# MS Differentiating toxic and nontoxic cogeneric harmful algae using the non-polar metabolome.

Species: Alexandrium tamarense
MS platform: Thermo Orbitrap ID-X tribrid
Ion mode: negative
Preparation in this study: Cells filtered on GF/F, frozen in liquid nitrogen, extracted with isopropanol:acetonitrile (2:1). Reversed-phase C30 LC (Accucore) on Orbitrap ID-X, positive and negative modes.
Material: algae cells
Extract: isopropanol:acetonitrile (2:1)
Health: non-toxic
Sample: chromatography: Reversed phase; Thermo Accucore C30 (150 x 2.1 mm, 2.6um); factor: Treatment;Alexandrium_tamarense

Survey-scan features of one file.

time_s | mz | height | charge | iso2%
329 | 1620.043 | 8.5e4 | - | -
329 | 1081.741 | 8.3e4 | 1 | -
330 | 754.531 | 5.1e5 | - | -
330 | 1565.963 | 2.7e5 | - | -
330 | 1027.566 | 1.5e5 | 1 | -
330 | 569.022 | 9.7e4 | - | -
330 | 284.997 | 8.2e4 | - | -
331 | 827.539 | 5.0e5 | 1 | 27
331 | 823.515 | 4.1e5 | 1 | -
331 | 293.176 | 2.9e5 | 1 | -
331 | 880.578 | 1.5e5 | - | -
331 | 854.558 | 1.1e5 | 1 | -
331 | 822.519 | 1.0e5 | - | -
331 | 785.603 | 8.2e4 | 1 | -
331 | 294.950 | 1.1e5 | - | -
331 | 1019.501 | 1.0e5 | - | -
332 | 951.545 | 4.0e5 | 1 | 27
332 | 248.961 | 2.5e5 | - | -
332 | 947.678 | 1.2e5 | - | -
332 | 230.986 | 9.0e4 | - | -
332 | 209.004 | 8.8e4 | - | -
332 | 299.099 | 3.4e5 | - | -
332 | 802.560 | 8.9e4 | - | -
332 | 418.996 | 8.5e4 | - | -
333 | 949.563 | 9.4e4 | 1 | -
333 | 455.014 | 1.2e5 | - | -
333 | 433.048 | 8.6e4 | - | -
333 | 333.018 | 8.2e4 | - | -
334 | 1009.555 | 5.1e5 | 1 | -
334 | 373.010 | 1.7e5 | - | -
334 | 212.911 | 1.5e5 | - | -
334 | 241.011 | 1.1e5 | - | -
334 | 1035.532 | 9.8e4 | 1 | -
335 | 731.594 | 5.3e5 | 1 | 12
335 | 969.550 | 3.4e5 | 1 | -
335 | 345.104 | 1.9e5 | - | -
335 | 884.564 | 1.6e5 | 1 | -
335 | 218.989 | 1.0e5 | - | -
335 | 593.082 | 9.6e4 | - | -
335 | 451.002 | 9.2e4 | - | -
335 | 565.047 | 8.2e4 | - | -
336 | 696.472 | 2.1e5 | - | -
336 | 645.495 | 1.4e5 | 1 | -
336 | 397.889 | 8.8e4 | - | -
336 | 677.479 | 8.4e4 | - | -
336 | 691.500 | 4.2e5 | 1 | -
336 | 1153.942 | 4.1e5 | 1 | 31
336 | 971.566 | 2.2e5 | - | -
336 | 745.610 | 1.7e5 | 1 | -
336 | 387.026 | 1.3e5 | - | -
336 | 519.027 | 1.1e5 | - | -
336 | 1052.561 | 8.6e4 | 1 | -
336 | 1179.942 | 8.3e4 | - | -
336 | 268.986 | 8.2e4 | - | -
337 | 787.594 | 2.0e5 | 1 | -
337 | 789.565 | 1.7e5 | 1 | -
337 | 1018.513 | 1.2e5 | 1 | -
337 | 1152.945 | 1.1e5 | - | -
337 | 1156.652 | 1.0e5 | - | -
337 | 341.145 | 9.9e4 | - | -
337 | 1010.648 | 9.2e4 | 1 | -
337 | 315.007 | 8.6e4 | - | -
337 | 527.508 | 2.2e5 | - | -
338 | 1088.664 | 2.8e5 | - | -
338 | 437.023 | 1.5e5 | - | -
338 | 1179.959 | 1.1e5 | 1 | -
338 | 1101.619 | 9.6e4 | 1 | -
338 | 610.541 | 1.7e5 | 1 | -
338 | 505.011 | 1.2e5 | - | -
339 | 1860.380 | 5.5e5 | 1 | 91
339 | 942.661 | 3.2e5 | 1 | 30
339 | 1928.366 | 1.1e5 | 1 | 80
340 | 654.500 | 3.5e5 | - | -
340 | 847.538 | 1.7e5 | 1 | -
340 | 1121.695 | 1.0e5 | 1 | -
341 | 682.563 | 5.4e5 | 1 | 12
341 | 1022.683 | 3.0e5 | 1 | -
341 | 970.563 | 2.7e5 | - | -
341 | 1011.571 | 1.3e5 | 1 | -
341 | 598.541 | 8.2e4 | - | -
341 | 1006.003 | 5.0e5 | 1 | 30
341 | 611.489 | 1.3e5 | 1 | -
341 | 1205.974 | 1.3e5 | 1 | 44
341 | 737.536 | 8.9e4 | 1 | -
342 | 830.592 | 3.6e5 | 1 | -
342 | 751.584 | 2.0e5 | 1 | -
342 | 759.626 | 1.1e5 | 1 | -
342 | 515.472 | 4.2e5 | 1 | 41
342 | 1247.310 | 2.6e5 | 1 | 75
342 | 1089.667 | 2.2e5 | - | -
342 | 1018.530 | 1.2e5 | 1 | -
342 | 781.543 | 1.0e5 | 1 | -
342 | 497.025 | 9.8e4 | - | -
342 | 226.995 | 9.8e4 | - | -
342 | 703.494 | 9.3e4 | - | -
343 | 639.477 | 4.9e5 | 1 | -
343 | 591.404 | 3.1e5 | 1 | -
343 | 1374.010 | 2.0e5 | 1 | -
343 | 590.408 | 1.6e5 | - | -
343 | 542.491 | 1.4e5 | - | -
